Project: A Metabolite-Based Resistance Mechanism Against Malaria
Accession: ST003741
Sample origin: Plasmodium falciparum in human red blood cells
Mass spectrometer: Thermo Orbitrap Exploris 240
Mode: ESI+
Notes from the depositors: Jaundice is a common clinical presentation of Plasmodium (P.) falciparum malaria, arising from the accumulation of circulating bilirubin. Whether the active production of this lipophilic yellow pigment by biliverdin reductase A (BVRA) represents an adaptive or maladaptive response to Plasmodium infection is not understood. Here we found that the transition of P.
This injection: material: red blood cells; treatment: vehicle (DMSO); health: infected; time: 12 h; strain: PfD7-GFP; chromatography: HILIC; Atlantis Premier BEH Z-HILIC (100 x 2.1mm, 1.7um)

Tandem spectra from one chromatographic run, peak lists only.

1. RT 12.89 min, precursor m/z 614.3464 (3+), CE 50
176.5157:59 185.1646:100 304.6102:67 708.3199:64 1743.7257:79

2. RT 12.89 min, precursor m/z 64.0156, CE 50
57.4197:100

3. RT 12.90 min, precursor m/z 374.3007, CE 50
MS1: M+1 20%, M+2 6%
67.1186:82 94.8667:100

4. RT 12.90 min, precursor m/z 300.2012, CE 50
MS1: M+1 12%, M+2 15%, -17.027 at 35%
79.3050:89 85.0201:82 194.2648:100

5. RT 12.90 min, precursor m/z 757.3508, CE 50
757.2429:88 2728.9026:100

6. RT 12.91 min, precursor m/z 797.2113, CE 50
996.6457:90 1053.3170:100

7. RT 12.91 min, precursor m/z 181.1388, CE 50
61.0591:27 74.0786:100 106.9490:8 121.0878:18 168.0434:10 181.1386:25

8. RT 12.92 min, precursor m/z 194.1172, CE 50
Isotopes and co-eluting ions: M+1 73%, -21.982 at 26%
58.0649:37 107.0494:31 135.0440:100 194.1175:56

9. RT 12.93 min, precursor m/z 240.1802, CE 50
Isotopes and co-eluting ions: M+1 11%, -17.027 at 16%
56.5663:88 67.9699:100 83.2192:83 110.6047:85 126.1436:82 131.6959:87 133.6557:98 177.0946:85 209.2999:90 214.4149:94

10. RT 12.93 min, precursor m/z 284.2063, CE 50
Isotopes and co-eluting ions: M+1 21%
52.0402:100 63.0343:89 67.9699:95 69.0031:92 81.8790:93 89.0601:97 95.9285:92 111.9770:92 112.9937:86 124.9094:96 150.1202:93 182.1553:97 190.1762:94 220.9830:90

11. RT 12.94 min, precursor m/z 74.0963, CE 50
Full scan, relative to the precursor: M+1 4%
46.0650:11 74.0963:100

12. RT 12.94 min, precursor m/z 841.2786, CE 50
1574.0471:61 1791.7581:66 3431.6584:70 5868.3115:100

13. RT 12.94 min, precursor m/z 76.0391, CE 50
41.5613:40 46.6112:52 63.5473:54 76.0392:100

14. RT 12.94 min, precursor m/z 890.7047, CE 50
453.4962:81 866.5319:100

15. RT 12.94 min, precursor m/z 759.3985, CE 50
84.0809:100 102.2593:73 110.3079:63 126.8295:74 179.0568:69 183.2956:65 233.6082:65 257.5662:68

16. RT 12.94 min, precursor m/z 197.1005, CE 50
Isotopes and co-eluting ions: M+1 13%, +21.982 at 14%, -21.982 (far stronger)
189.3134:100

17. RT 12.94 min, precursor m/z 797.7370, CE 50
84.0809:59 110.0716:100 129.1024:41 169.0671:29 713.7548:33

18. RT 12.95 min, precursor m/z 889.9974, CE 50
110.0710:100 120.0808:19 129.1027:26 665.9863:19

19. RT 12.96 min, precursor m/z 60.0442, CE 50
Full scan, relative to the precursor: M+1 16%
42.0337:2 43.0178:33 60.0443:100

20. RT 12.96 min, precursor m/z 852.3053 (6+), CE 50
381.7505:75 558.6873:76 881.5041:82 3033.2976:100

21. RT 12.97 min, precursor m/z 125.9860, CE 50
63.9245:59 84.9595:70 108.0444:100

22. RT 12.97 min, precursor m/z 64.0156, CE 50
40.2422:100 45.9270:96 48.9970:96

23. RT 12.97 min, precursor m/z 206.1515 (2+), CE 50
55.7059:26 58.0653:40 84.0805:33 111.5131:30 203.2234:24 206.1524:100 285.8055:26

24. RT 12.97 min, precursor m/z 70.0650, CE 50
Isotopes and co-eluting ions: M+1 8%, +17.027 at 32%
54.5708:8 70.0651:100

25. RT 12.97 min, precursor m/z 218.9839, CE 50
49.0784:82 56.0596:85 60.9232:87 74.9648:93 83.0549:79 106.9975:82 112.9310:92 127.9092:84 128.1680:92 139.9234:81 154.9431:87 163.9129:86 200.8443:85 216.7862:100

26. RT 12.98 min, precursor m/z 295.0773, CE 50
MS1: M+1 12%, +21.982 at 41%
51.6656:75 56.6405:92 58.4835:73 62.6203:90 88.0071:100 98.6110:84 129.9150:82 251.9007:89

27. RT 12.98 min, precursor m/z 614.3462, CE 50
70.0649:63 72.0807:73 84.0808:100 86.0965:72 98.1211:29 129.1024:77 380.7348:30 555.1694:40

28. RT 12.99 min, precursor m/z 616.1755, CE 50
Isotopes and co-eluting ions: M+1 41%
483.1241:12 497.1434:55 498.1493:77 557.1618:75 616.1768:100

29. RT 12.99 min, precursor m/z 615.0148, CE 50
70.0652:93 72.0809:100 84.0808:83 86.0965:34 129.1025:92 313.0958:29 331.9130:34

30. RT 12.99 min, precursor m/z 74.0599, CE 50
46.0651:100 74.0601:5

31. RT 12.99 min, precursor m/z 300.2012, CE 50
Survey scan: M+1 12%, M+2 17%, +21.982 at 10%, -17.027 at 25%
66.9059:87 71.9185:93 79.9906:100 101.9282:91

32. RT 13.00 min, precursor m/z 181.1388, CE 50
61.0589:41 74.0785:100 121.0872:27 135.1140:6 164.1132:9 181.1389:32

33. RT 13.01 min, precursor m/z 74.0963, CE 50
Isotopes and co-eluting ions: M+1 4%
46.0651:11 74.0964:100

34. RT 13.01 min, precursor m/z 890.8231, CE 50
657.6872:100 755.9666:82 793.3240:91

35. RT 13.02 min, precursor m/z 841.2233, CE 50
835.2560:100

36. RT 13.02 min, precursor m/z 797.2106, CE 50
84.0808:74 86.0965:57 110.0713:100 120.0806:33 129.1026:60

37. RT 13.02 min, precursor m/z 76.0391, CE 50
45.2477:41 47.4480:45 68.9755:51 76.0395:100

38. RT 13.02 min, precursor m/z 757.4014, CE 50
84.0807:52 110.0714:100 129.1033:48 463.3905:38 620.2328:43

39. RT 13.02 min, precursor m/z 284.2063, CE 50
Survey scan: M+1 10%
52.6089:95 62.1885:79 95.9032:85 105.1145:86 109.5195:100

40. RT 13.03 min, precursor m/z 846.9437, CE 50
110.0715:100 129.1025:46 182.9710:29 451.5147:34

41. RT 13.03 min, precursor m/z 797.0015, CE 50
673.3936:100

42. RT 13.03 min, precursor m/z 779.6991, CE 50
663.7122:100

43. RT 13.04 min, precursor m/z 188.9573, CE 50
44.2637:37 46.7694:47 57.0012:43 71.2136:43 71.8833:43 73.4340:39 75.3122:42 75.4966:39 106.9047:100 128.4418:38 134.6574:45

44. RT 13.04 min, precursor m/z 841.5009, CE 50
884.5547:93 964.2612:89 1036.5437:100

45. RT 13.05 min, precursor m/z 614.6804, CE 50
70.0653:81 72.0809:83 84.0809:100 86.0966:67 129.1026:54 156.8698:29 159.0923:43 257.8107:33 418.8993:26 428.8302:31

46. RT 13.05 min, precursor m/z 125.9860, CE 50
80.0498:41 84.9596:63 108.0446:100

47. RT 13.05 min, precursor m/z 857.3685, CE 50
407.3622:97 413.7230:84 434.6173:84 453.5810:83 494.1699:84 545.4244:91 566.4950:92 597.3481:84 604.4296:88 660.0405:98 680.8925:89 730.2947:85 793.2726:100 818.2993:91

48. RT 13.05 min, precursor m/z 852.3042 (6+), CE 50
934.6186:67 4958.6616:100

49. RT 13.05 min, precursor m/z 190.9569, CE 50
47.0388:95 51.1739:90 121.4280:100 149.9313:98

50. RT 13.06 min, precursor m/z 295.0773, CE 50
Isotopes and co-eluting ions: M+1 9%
100.6564:89 143.2138:69 167.2033:78 235.2916:79 276.6055:85 284.9074:100

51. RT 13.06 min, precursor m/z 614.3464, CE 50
70.0651:85 72.0809:80 84.0808:100 129.1024:68 176.8341:42

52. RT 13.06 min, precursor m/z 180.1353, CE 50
47.9937:17 61.0589:40 73.0751:100 74.0786:50 120.0838:26 180.1361:38

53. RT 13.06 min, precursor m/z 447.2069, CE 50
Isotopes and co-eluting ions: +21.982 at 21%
89.8991:92 201.8239:94 334.7180:100 377.7342:94

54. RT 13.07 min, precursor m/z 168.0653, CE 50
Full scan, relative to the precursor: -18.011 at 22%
45.2615:29 72.3011:24 80.4265:26 113.5093:28 150.0550:100 158.8309:23

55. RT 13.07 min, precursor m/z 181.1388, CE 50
61.0589:38 74.0785:100 76.0941:4 121.0873:23 135.1142:12 164.1123:7 181.1390:30

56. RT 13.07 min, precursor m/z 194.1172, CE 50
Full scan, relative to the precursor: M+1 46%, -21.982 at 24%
58.0652:29 107.0496:22 122.8875:7 135.0441:100 194.1174:48

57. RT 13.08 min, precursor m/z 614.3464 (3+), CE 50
172.6479:77 187.9946:85 413.0418:76 519.9073:100 1438.7056:93

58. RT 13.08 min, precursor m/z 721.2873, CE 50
76.4261:93 81.7409:79 96.1595:72 97.0289:77 112.0628:86 121.3115:77 324.6171:100 481.3765:86

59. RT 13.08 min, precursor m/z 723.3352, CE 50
110.8865:98 115.7345:80 117.0043:90 137.5517:100 180.3877:80 267.7151:75

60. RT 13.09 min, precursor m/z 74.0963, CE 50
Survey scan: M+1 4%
46.0651:11 74.0964:100

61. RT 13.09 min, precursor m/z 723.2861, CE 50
84.8409:92 107.1753:83 117.2925:95 131.6245:95 134.5254:79 136.6685:79 139.8472:100 153.7629:85 225.4162:86 468.8413:90

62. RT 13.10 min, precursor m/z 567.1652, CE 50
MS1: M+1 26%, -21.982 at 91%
75.8658:71 78.7343:67 89.0316:71 158.1191:74 228.4301:100 300.6290:90

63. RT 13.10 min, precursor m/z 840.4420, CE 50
110.0711:100 129.1023:42 320.2719:38 347.2741:46 769.3660:49

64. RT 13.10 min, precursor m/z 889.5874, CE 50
105.5973:72 128.1954:80 226.5990:83 397.5320:100 408.4102:81 521.2641:82

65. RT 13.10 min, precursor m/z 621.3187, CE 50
86.9193:38 116.1123:38 175.1195:100 265.2155:40

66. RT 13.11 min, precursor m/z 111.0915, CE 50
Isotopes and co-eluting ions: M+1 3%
70.0651:19 111.0916:100

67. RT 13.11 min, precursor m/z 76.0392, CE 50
44.2468:53 58.1730:62 58.2059:56 69.4639:61 76.0394:100

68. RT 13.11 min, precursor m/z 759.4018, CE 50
110.0712:100 144.0398:59 213.6015:56 282.4844:57

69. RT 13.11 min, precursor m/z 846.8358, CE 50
110.0709:100 440.0970:45 605.2911:45 729.7465:44

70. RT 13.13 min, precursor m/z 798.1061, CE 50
110.0714:100 143.6554:75 168.5798:75 185.3863:70 238.6377:67 240.4169:70 269.4470:70 407.0143:72

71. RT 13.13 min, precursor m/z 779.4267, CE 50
84.0442:37 84.0806:100 86.0964:57 129.1018:43 387.1721:31 402.8175:27

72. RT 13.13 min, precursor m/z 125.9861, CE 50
46.1582:71 84.5954:64 84.9598:81 89.2681:60 90.3980:67 104.7337:65 108.0443:100

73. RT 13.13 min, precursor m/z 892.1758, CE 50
110.0711:100 129.1027:57 204.8920:39 316.1659:41 521.6212:47 641.2410:46

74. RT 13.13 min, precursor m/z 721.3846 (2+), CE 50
228.4350:100 241.6938:62 251.3872:51 272.6039:58 282.6559:50 1232.4423:60 1272.9218:66

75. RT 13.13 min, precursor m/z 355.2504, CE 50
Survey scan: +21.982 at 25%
77.8735:83 81.1005:93 94.0387:100 129.9143:89 181.1048:79

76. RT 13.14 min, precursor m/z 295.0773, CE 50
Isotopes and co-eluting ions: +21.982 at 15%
51.0317:78 62.0068:100 106.7016:86 147.6033:85 167.6178:76 214.9840:77

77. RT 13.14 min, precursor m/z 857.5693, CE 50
482.9168:100

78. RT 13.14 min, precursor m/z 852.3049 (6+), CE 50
350.3565:77 428.9062:100 438.1295:88 474.8408:88 721.4368:85 1076.4922:88 2293.1899:96

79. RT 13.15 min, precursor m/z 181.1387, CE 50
61.0590:40 74.0785:100 121.0877:29 135.1141:9 164.1124:9 181.1388:35

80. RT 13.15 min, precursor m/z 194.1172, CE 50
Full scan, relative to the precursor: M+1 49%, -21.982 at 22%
58.0651:33 107.0493:29 135.0439:100 194.1179:63

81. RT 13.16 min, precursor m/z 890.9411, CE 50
582.2963:84 654.3538:100 863.9656:96

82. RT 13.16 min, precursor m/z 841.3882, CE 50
841.0536:94 986.3618:81 1052.5535:71 1130.2129:88 2913.9529:81 5360.9419:100

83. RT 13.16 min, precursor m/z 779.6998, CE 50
485.8357:100

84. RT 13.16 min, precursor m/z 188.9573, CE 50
43.5241:53 74.7496:65 75.5640:68 91.0275:60 106.9046:100

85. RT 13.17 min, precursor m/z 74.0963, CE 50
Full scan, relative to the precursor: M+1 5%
46.0651:11 74.0964:100

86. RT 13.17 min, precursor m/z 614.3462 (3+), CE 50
306.6340:87 496.1643:87 582.1521:100

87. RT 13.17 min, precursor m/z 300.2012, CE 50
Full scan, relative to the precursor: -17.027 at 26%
54.0957:97 61.5622:99 67.8178:100 76.1865:93 90.2438:90 118.2526:91 125.4248:97 137.8813:86 147.3194:91

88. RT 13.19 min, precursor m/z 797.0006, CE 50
549.4719:100 716.6553:99

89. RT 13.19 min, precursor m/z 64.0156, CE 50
48.2220:95 48.7911:96 54.3056:100

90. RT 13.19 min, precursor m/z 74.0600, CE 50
46.0651:100 74.0601:6

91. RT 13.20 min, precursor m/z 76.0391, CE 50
75.5659:47 76.0394:100
